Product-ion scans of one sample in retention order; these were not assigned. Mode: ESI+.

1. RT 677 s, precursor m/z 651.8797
158.9639:31 226.9520:100 243.9429:30 258.9066:17 294.9409:33 298.9321:18 336.9209:27 378.9096:19 404.9292:27 531.8754:17

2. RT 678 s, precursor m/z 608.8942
158.9648:11 200.9532:100 201.9515:11 226.9513:16 265.9612:16 270.9793:13 308.9032:12 336.9277:17 378.9238:11 473.3922:11

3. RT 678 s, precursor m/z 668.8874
226.9520:100 338.9545:19 361.0078:20 362.9364:33 394.8901:23 397.1101:20 413.2658:29 430.9143:23 431.9288:26 566.8900:30

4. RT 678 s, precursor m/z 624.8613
107.9714:20 216.9221:42 226.9524:100 227.9551:27 265.9607:18 294.9472:47 352.9012:22 420.8853:52 422.8887:19 430.9211:27

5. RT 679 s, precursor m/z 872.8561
132.9869:14 226.9506:100 311.1951:17 430.9188:15 498.8990:35 634.9077:14 702.8638:15 752.8163:14 761.7872:13 770.8295:15

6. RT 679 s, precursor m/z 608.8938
129.9880:17 158.9627:30 200.9531:100 226.9500:36 270.9790:31 336.9264:37 430.9275:20 474.9037:16 481.8857:17 606.3652:16

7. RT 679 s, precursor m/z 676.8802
200.9524:59 226.9517:60 265.9586:44 300.1544:16 336.9260:50 401.9344:18 404.9167:100 430.9240:26 472.9025:63 474.9377:18

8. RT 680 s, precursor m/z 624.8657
158.9651:46 182.0851:19 200.9533:18 216.9196:27 226.9526:100 268.9383:17 352.8970:31 404.9086:19 621.9352:17 623.3605:17

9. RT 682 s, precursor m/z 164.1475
94.0676:7 120.0806:21 121.0889:15 134.0969:54 135.1041:100 146.0952:13 147.0958:11 148.1107:9 149.1187:24 164.1444:18

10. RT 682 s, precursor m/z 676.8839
226.9527:58 265.9675:25 268.9403:20 270.9815:28 336.9280:100 362.9292:25 401.9373:24 404.9199:62 472.9074:51 650.9187:22

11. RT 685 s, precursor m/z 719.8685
129.9808:21 158.9662:37 226.9514:100 242.9478:20 243.9437:22 310.9378:22 379.9139:28 430.9192:25 466.7965:24 556.9041:20

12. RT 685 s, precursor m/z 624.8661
158.9674:25 166.9522:18 200.9511:18 216.9205:49 218.9187:31 226.9505:100 237.1401:18 354.8901:19 366.9117:28 499.3621:20

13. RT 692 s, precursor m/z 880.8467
226.9513:100 430.9156:24 446.8782:21 451.1671:20 469.9241:22 472.8969:25 474.9419:24 540.9036:21 542.9276:21 608.8842:56

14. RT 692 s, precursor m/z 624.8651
158.9658:34 164.0338:15 200.9546:19 216.9225:28 226.9507:100 258.9506:18 265.1263:16 329.2445:16 430.9185:15 476.8826:20

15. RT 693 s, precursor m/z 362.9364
90.9779:43 157.1245:19 158.9639:100 226.9519:27 230.0634:35 231.0663:17 232.0590:30 305.1263:24 347.1444:22 361.2235:24

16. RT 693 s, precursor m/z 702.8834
158.9648:6 226.9532:100 227.9578:8 228.9559:4 294.9402:11 295.9445:5 362.9254:21 363.9371:8 430.9139:7 498.9062:8

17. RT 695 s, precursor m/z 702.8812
96.9242:5 158.9636:13 200.9480:8 226.9522:100 227.9543:12 294.9402:19 362.9282:31 363.9352:6 430.9171:11 437.8765:5

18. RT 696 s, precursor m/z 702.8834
158.9651:17 226.9525:100 228.9570:5 294.9415:16 362.9271:27 363.9309:8 364.9363:6 369.1916:4 430.9175:15 498.9029:4

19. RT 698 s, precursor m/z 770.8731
136.0175:7 158.9672:18 226.9528:100 227.9551:9 294.9405:24 362.9301:61 363.9290:12 430.9150:53 431.9087:8 432.9291:9

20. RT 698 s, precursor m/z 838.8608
158.9641:12 226.9534:100 294.9423:11 362.9288:59 430.9154:57 431.9253:10 498.9034:36 634.8690:10 635.8919:14 770.8983:10

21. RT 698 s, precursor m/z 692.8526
200.9533:38 216.9233:30 218.9190:23 226.9535:100 286.9601:18 336.9282:23 352.9040:35 354.9061:18 362.9230:19 430.9141:20

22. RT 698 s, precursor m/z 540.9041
133.9827:13 135.0016:36 136.0060:13 200.9538:100 226.9537:40 265.9669:23 297.0534:16 300.3244:18 336.9318:58 539.3452:16

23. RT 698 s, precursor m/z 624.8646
158.9655:20 216.9264:71 226.9515:100 265.9698:19 266.9682:19 270.9778:23 352.8987:27 410.8747:19 432.9392:22 476.4245:21

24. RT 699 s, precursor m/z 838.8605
158.9631:30 226.9514:66 294.9364:14 362.9240:88 430.9149:100 431.9230:11 498.8967:31 500.9100:14 566.8939:20 634.8631:8

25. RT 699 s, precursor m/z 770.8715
158.9639:26 226.9517:100 294.9372:25 362.9265:86 363.9264:9 430.9134:19 431.9144:12 498.9004:12 566.8937:13 699.5827:7

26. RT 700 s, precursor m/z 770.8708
158.9626:8 226.2731:5 226.9502:100 243.0627:5 294.9356:36 362.9261:68 430.9140:45 431.9124:5 501.8932:5 532.8804:5

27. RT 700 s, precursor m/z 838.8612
158.9611:12 226.9502:82 294.9390:30 362.9238:69 364.9217:9 393.2961:13 430.9121:100 431.9173:14 498.8954:22 566.8873:21

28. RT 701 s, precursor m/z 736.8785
158.9600:33 226.9520:100 228.9484:19 261.1280:20 336.9361:19 362.9275:26 394.8775:18 568.1398:21 601.2888:20 634.8728:29

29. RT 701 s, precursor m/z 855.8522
158.9646:27 200.9509:24 226.9501:100 226.9723:40 243.9397:23 362.9285:22 404.9132:26 430.9111:50 447.8997:47 515.8886:29

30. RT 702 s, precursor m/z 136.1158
93.0546:5 104.0523:5 106.0648:28 107.0665:7 118.0643:4 120.0799:61 121.0881:100 122.0898:14 133.0826:4 134.0973:17

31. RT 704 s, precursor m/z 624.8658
158.9689:23 179.0718:15 200.9547:28 216.9254:18 218.9124:16 226.9526:100 287.9759:14 336.9337:20 349.8838:14 362.9256:20

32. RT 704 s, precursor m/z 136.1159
91.0544:5 106.0645:16 107.0668:4 117.0571:3 120.0807:36 121.0882:100 122.0939:9 124.0777:3 134.0964:19

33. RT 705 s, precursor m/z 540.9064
135.0014:16 158.9627:26 200.9521:100 202.9646:18 209.0717:16 265.9637:17 268.9706:20 270.9922:16 321.1803:15 336.9289:27

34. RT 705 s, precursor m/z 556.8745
150.0193:18 150.9788:17 151.9855:21 158.9613:28 216.9218:72 218.9187:20 219.0968:18 226.9518:100 316.1993:19 357.1336:18

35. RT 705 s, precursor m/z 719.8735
158.9633:41 159.9810:14 226.9528:100 243.9434:21 244.9808:15 265.9599:21 284.9126:17 311.9272:14 362.9209:21 676.8729:15

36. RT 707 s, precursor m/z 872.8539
153.0921:12 226.9537:100 270.9726:12 362.9356:22 430.9188:19 598.8439:12 669.8889:15 673.6117:14 702.8773:14 775.7863:14

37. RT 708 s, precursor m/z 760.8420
158.9646:41 200.9610:22 226.9520:100 284.9096:39 352.8962:68 420.8910:31 427.8683:22 430.9122:26 434.8910:38 647.3643:28

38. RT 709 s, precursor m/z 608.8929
132.9862:21 161.0952:13 200.9527:100 210.0914:14 226.9479:36 265.9663:17 270.9765:25 279.2233:12 336.9248:17 340.9232:12

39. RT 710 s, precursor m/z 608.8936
160.9684:16 200.9518:73 226.9503:35 265.9655:19 271.0031:16 336.9222:100 362.9187:16 404.9178:37 472.8895:35 523.3275:18

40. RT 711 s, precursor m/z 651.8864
129.9872:16 158.9633:27 226.9494:100 242.9217:22 265.9488:32 311.9512:17 320.8684:18 336.9302:17 340.9294:18 404.9059:18

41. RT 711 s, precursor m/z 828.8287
134.9985:19 226.9527:100 227.9561:29 336.9285:37 352.8989:19 362.9258:48 420.8784:66 422.8774:31 437.1856:18 488.8799:23

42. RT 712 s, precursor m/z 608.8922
200.9517:100 226.9464:27 265.9617:31 270.9755:17 336.9237:59 362.9313:19 404.9124:31 405.9108:14 406.9556:19 447.9141:24

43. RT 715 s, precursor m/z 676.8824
200.9521:39 226.9553:59 310.1743:21 336.9287:82 362.9226:30 404.9177:100 405.9163:26 406.9760:22 472.9048:62 540.8921:23

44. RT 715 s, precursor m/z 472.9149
158.9644:20 200.9542:100 201.9549:15 202.2401:13 268.9669:15 270.9838:12 361.3331:16 404.1609:14 432.4087:13 470.3272:18

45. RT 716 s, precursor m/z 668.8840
129.9854:18 158.9633:40 226.9522:100 352.9034:20 362.9252:32 430.9180:34 512.3158:19 566.8784:28 599.8877:20 634.8865:20

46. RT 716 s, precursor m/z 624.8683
107.9647:16 200.9469:23 216.9219:66 218.9271:16 226.9489:100 227.9530:21 284.9079:17 312.2935:15 336.9236:22 436.8961:19

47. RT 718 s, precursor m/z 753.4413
226.9480:12 336.9323:10 393.2943:6 567.9105:7 685.4361:100 686.4354:26 709.3742:16 710.3994:7 711.3648:7 712.3872:12

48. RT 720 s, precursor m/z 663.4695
226.9534:75 256.9546:20 495.2636:59 496.2675:32 523.6898:21 551.3260:100 552.3333:45 607.3951:71 608.3929:29 663.4644:26

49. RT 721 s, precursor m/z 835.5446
173.0793:71 226.9514:58 294.9364:14 362.9259:54 396.9263:10 430.9151:100 431.9176:11 439.8592:10 498.8971:31 566.8728:24

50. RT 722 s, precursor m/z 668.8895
158.9635:28 226.9504:100 294.9394:19 326.9024:17 362.9274:41 404.9119:15 430.9148:28 498.8993:22 566.8956:15 636.8828:17

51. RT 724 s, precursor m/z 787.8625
158.9629:27 200.9512:28 226.9519:100 242.9274:25 311.9328:20 362.9262:34 379.2183:19 404.9238:20 430.9142:22 469.9499:21

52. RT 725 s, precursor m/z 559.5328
136.0447:58 158.9645:100 218.9322:59 226.9531:100 241.9176:68 289.1067:66 298.9138:64 330.1949:71 410.8523:70 557.4169:58

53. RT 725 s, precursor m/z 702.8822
158.9647:11 226.9513:100 227.9548:3 294.9400:11 362.9237:24 430.9125:12 431.9213:5

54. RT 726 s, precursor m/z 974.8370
226.9516:70 362.9304:76 430.9165:100 431.9138:27 431.9238:38 498.9031:78 566.8878:96 634.8776:36 702.8604:43 770.8729:36

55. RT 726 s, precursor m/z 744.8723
226.9509:49 336.9271:26 362.9240:25 404.9155:39 430.9112:22 472.9008:100 473.9112:28 540.8851:25 608.8677:38 741.6388:16

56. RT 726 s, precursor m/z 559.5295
135.0020:41 158.9617:100 226.9492:64 227.9570:33 268.1581:33 270.9812:38 295.9344:43 314.1320:38 357.1481:46 435.9065:34

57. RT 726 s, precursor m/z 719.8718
158.9655:37 205.0792:20 226.9530:100 243.9422:20 336.9297:41 354.9026:23 378.9154:29 379.9325:21 447.8881:32 565.2247:20

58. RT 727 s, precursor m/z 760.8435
200.9510:39 216.9259:27 226.9520:100 258.1601:18 352.9023:29 362.9313:40 404.9244:18 420.8834:28 430.9165:25 472.8868:24

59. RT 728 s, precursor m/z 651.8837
135.0045:18 158.9640:17 200.9575:23 201.1003:18 226.9511:100 227.9599:20 242.9219:17 265.9638:21 292.9227:18 476.8564:18

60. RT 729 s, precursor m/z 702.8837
158.9655:9 226.9518:100 227.9556:5 294.9381:15 362.9241:22 430.9149:6 498.8918:3

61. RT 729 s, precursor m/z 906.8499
226.9496:66 294.9392:26 362.9251:88 430.9160:100 498.8980:43 566.8865:47 634.8658:21 702.8785:9 760.8098:10 771.8527:10

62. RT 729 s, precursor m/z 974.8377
226.9525:60 295.9380:30 362.9256:58 430.9133:100 498.9035:68 499.9176:47 566.8848:50 634.8755:57 702.8683:37 703.8638:31

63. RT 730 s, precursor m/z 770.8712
158.9635:20 216.9207:6 226.9522:100 228.9518:5 294.9365:11 336.9240:6 362.9256:56 363.9370:10 430.9133:36 431.9129:5

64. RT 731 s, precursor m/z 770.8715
158.9621:17 226.9505:100 227.9509:8 294.9381:26 301.2159:6 362.9256:74 363.9296:7 430.9128:37 431.9169:9 498.8993:8

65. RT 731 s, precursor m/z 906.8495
158.9632:18 226.9506:47 362.9271:60 430.9137:100 432.9233:11 498.8980:35 566.8809:46 634.8763:14 702.8649:12 780.8228:13

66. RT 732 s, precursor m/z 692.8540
158.9629:30 200.9492:21 216.9232:25 226.9528:100 242.9258:23 265.9578:18 309.2791:20 336.9269:20 472.9000:20 611.8488:21

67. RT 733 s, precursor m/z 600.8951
158.9613:42 200.9528:19 226.9500:100 336.9283:16 362.9223:33 397.0396:16 430.9160:60 498.8849:20 535.4713:16 599.2814:17

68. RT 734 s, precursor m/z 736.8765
226.9508:100 294.9400:35 318.0917:20 362.9285:29 378.9005:21 394.8986:33 430.9181:46 462.9052:18 634.8826:20 702.8716:19

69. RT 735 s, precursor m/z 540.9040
106.9484:15 129.9858:22 132.9899:13 135.0064:67 174.0949:14 200.9537:100 226.9501:26 298.9227:13 430.9172:13 447.9167:14

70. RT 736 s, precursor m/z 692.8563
158.9644:36 200.9540:28 216.9252:31 226.9535:100 247.0913:17 336.9313:28 352.8977:20 354.8971:22 404.9278:23 422.8784:23

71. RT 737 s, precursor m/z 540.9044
129.9881:26 132.9870:17 135.0008:36 181.0895:19 200.9539:100 226.9535:28 265.9621:22 269.1642:18 303.1901:17 464.4202:18

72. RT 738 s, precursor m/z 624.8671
158.9688:22 175.9613:12 216.9264:49 218.9216:23 226.9525:100 230.9245:12 340.3522:13 342.3966:13 366.9043:18 373.1982:14

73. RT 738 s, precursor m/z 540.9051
129.9846:17 132.9839:37 134.9996:28 166.0509:16 174.9612:16 200.9535:100 226.9498:35 230.9263:15 318.1766:15 336.9319:19

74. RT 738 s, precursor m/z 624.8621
135.0027:15 158.9658:37 200.9495:31 216.9213:37 218.9245:19 226.9515:100 227.9509:15 285.9376:14 362.9392:17 412.8673:15

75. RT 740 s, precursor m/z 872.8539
226.9509:100 265.9727:19 305.2611:21 362.9202:33 430.9176:38 472.9013:19 498.9028:30 530.9057:28 838.8165:22 838.8611:19

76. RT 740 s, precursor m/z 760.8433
226.9501:100 362.9272:16 407.9612:14 420.8867:17 430.9167:16 431.9128:15 488.8707:30 498.8944:14 556.8533:23 558.8684:18

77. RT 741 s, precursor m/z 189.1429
108.9054:11 132.0788:13 134.0948:100 135.0990:13 145.0850:11 148.1117:12 149.1175:41 150.1183:13 159.0907:11 173.1088:11

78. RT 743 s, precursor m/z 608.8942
51.0189:11 135.0016:10 157.0839:14 175.9522:11 200.9518:100 226.9532:23 268.9601:15 270.9779:17 333.9405:10 336.9233:22

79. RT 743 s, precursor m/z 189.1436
120.0842:12 128.9639:11 134.0957:100 135.0975:18 149.1189:42 150.1232:13 159.0888:15 160.1115:15 174.1190:24 189.1418:21

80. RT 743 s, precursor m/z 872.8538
158.9627:22 226.9524:100 294.8874:24 363.9422:40 430.9082:43 612.4697:25 634.8799:24 652.9224:24 702.8734:22 860.1703:24

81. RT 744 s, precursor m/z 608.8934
129.9860:25 200.9523:100 226.9492:28 235.1400:17 242.9352:16 263.1259:25 336.9299:21 356.8698:21 447.9132:17 605.4179:18

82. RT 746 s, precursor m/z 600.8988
125.0255:24 151.1322:23 158.9621:77 200.9545:53 225.0928:19 226.9508:100 230.9317:20 362.9208:67 430.9105:29 598.9016:22

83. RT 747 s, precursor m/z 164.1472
106.0640:9 116.0513:7 117.0698:9 120.0816:40 121.0839:7 134.0955:89 135.1031:100 136.1069:9 148.1122:24 149.1196:30

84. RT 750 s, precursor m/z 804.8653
158.9597:17 221.1537:17 226.9495:100 294.9427:18 422.9022:19 430.9113:51 431.9185:18 498.8925:25 557.8701:26 634.8712:18

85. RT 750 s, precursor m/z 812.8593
150.1266:100 158.9606:28 226.9506:64 294.9460:24 336.9242:28 362.9357:20 472.8989:37 540.8841:33 566.8749:20 610.9222:22

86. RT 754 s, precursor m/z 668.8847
158.9605:18 226.9510:100 311.9306:12 362.9240:98 379.9172:11 430.9150:79 431.9002:11 498.8996:12 568.8820:15 634.8719:14

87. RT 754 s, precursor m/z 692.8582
200.9539:15 216.9248:19 218.9182:20 226.9507:100 228.9522:16 270.9774:12 336.9229:13 352.9012:12 472.9140:17 542.8563:14

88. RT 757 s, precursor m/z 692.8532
158.9634:14 169.0481:13 216.9260:16 226.9526:100 294.9457:25 336.9276:36 352.8964:23 363.9338:15 418.0506:15 689.5241:15

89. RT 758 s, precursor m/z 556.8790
90.9723:14 158.9655:100 160.9722:15 200.9629:15 216.9266:21 218.9133:13 226.9538:58 265.9606:17 294.9353:13 367.9224:16

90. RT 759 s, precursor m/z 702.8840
158.9629:16 226.9516:100 227.9569:5 294.9366:17 296.9929:3 362.9251:34 430.9118:10 566.8824:3

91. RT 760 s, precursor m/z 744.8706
200.9552:31 226.9514:59 336.9308:46 337.9347:25 404.9180:48 430.9192:24 472.9033:100 474.9386:21 498.9002:23 540.8904:22

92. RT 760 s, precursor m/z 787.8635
158.9676:17 200.9496:17 226.9510:100 243.9432:30 265.9689:26 378.8980:26 379.9094:29 380.9441:28 638.8516:17 717.4333:19

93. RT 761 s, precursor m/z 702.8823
158.9639:14 175.0376:3 226.9517:100 227.9509:4 294.9360:11 362.9272:27 363.9374:6 430.9149:9 431.9215:4 566.8928:4

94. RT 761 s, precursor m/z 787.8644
158.9616:33 226.9550:100 227.9571:30 268.9703:20 362.9291:66 378.9178:24 379.9159:23 446.9011:21 447.9025:22 514.9003:27

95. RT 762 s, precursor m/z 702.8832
158.9636:11 226.9522:100 227.9552:6 228.9529:4 294.9421:16 362.9280:26 363.9236:4 430.9146:10 529.3958:4 700.4286:3

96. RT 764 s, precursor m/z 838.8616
158.9642:20 226.9526:61 233.0433:7 294.9402:23 362.9284:100 430.9159:95 431.9187:18 432.9230:9 498.9065:20 566.8915:17

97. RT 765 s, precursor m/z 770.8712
158.9639:15 226.9519:100 227.9606:5 228.9549:5 294.9358:11 362.9269:33 430.9160:23 431.9198:6 498.9051:6 566.8721:5

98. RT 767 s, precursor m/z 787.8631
158.9638:20 226.9509:100 242.9194:31 265.9659:36 311.9314:23 363.9326:28 378.9012:23 379.9263:20 444.2089:20 447.8977:43

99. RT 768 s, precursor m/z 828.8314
159.9717:22 216.9242:21 226.9501:100 294.9340:28 352.8968:25 420.8936:47 422.8802:30 434.9170:19 498.9066:38 598.8538:19

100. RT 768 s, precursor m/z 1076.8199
158.9611:12 216.9235:13 226.9553:100 294.9556:13 362.9402:16 363.9337:13 554.8858:13 651.8905:12 664.8763:12 886.3177:13

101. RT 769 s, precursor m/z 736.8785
226.9521:100 294.9352:22 362.9240:30 363.9402:19 381.2939:18 430.9173:31 472.8906:21 498.8911:28 634.8555:25 702.8817:18

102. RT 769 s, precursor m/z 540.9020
134.9994:10 200.9527:100 201.9593:16 226.9508:17 265.9534:12 270.9789:9 301.2203:9 330.8940:10 375.9469:10 464.2854:10

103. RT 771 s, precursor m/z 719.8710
158.9667:33 169.0550:23 226.9517:100 242.9249:42 243.9469:27 295.9419:22 310.9289:24 315.0010:24 362.9329:32 468.9114:22

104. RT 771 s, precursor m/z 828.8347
226.9532:100 294.9361:24 336.9186:18 352.8988:35 362.9282:24 404.9147:27 411.1717:18 422.8783:21 430.9109:27 556.8681:18

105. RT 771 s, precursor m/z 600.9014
158.9646:28 226.9510:100 271.1198:10 294.9410:17 327.0926:10 362.9299:36 363.9434:10 404.9925:13 430.9143:42 518.2167:12

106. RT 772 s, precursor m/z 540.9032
129.9864:23 158.9686:21 200.9519:100 226.9505:25 227.9608:12 235.0677:12 244.9831:11 265.9615:14 270.9761:11 408.1511:11

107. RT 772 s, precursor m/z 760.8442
158.9622:22 200.9570:32 216.9225:64 226.9503:100 268.9548:16 270.9912:17 336.9254:16 352.9029:40 420.8886:32 608.9166:17

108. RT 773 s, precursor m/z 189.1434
93.0739:11 119.0682:14 134.0958:100 135.1026:19 148.1115:10 149.1192:51 150.1339:12 159.0909:12 173.1073:11 174.1279:12

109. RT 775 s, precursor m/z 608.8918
129.9852:10 132.9906:13 200.9508:100 202.0209:8 226.9509:18 266.9792:8 268.9600:8 336.9293:17 341.1985:11 519.2982:8

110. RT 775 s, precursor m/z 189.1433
106.0622:14 122.9780:14 128.9661:18 134.0969:100 135.0961:22 149.1195:44 151.1300:12 171.0918:12 173.1047:31 174.1112:14

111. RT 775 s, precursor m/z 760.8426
200.9493:27 216.9203:40 226.9511:100 294.9366:23 336.9288:28 352.8967:52 354.8894:23 362.9225:37 404.9178:26 420.8891:46

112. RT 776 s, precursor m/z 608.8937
132.9906:18 200.9529:73 226.9502:20 265.9628:28 270.9733:24 336.9231:100 352.8877:18 362.9177:27 404.9169:49 472.9018:28

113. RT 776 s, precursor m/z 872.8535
150.1236:13 226.9519:100 362.9300:33 394.8967:13 430.9154:29 498.0858:16 498.9005:23 517.2275:15 566.8820:14 634.8785:22

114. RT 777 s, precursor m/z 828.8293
158.9667:32 226.9515:100 336.9328:35 362.9255:33 420.8842:33 430.9162:48 556.8627:36 557.8790:35 566.8867:36 624.8517:85

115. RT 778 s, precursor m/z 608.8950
200.9520:100 201.9549:12 242.9339:9 266.9602:11 270.9776:23 336.9350:17 352.8511:9 541.8196:9 602.8747:10 607.3885:9

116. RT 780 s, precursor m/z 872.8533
158.9729:19 226.9511:100 227.9623:23 432.9295:19 474.9602:19 498.8876:33 563.0614:19 600.8549:19 669.8660:19 734.8156:23

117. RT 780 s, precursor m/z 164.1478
92.0612:6 106.0669:7 120.0799:28 121.0890:12 134.0955:39 135.1046:100 136.1044:20 148.1105:19 149.1202:36 150.1220:7

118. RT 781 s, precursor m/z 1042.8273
158.9646:27 226.9529:85 362.9265:33 430.9168:39 498.9113:43 566.8930:36 567.9221:26 634.8774:100 770.8578:29 771.8688:27

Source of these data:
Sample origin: Acropora yongei
Instrument: maXis
Study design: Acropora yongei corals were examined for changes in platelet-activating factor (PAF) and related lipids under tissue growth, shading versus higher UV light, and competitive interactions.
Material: coral tissue extract
Method: C18 UPLC, positive ESI, maXis Q-TOF
Extract: 70% methanol
Project: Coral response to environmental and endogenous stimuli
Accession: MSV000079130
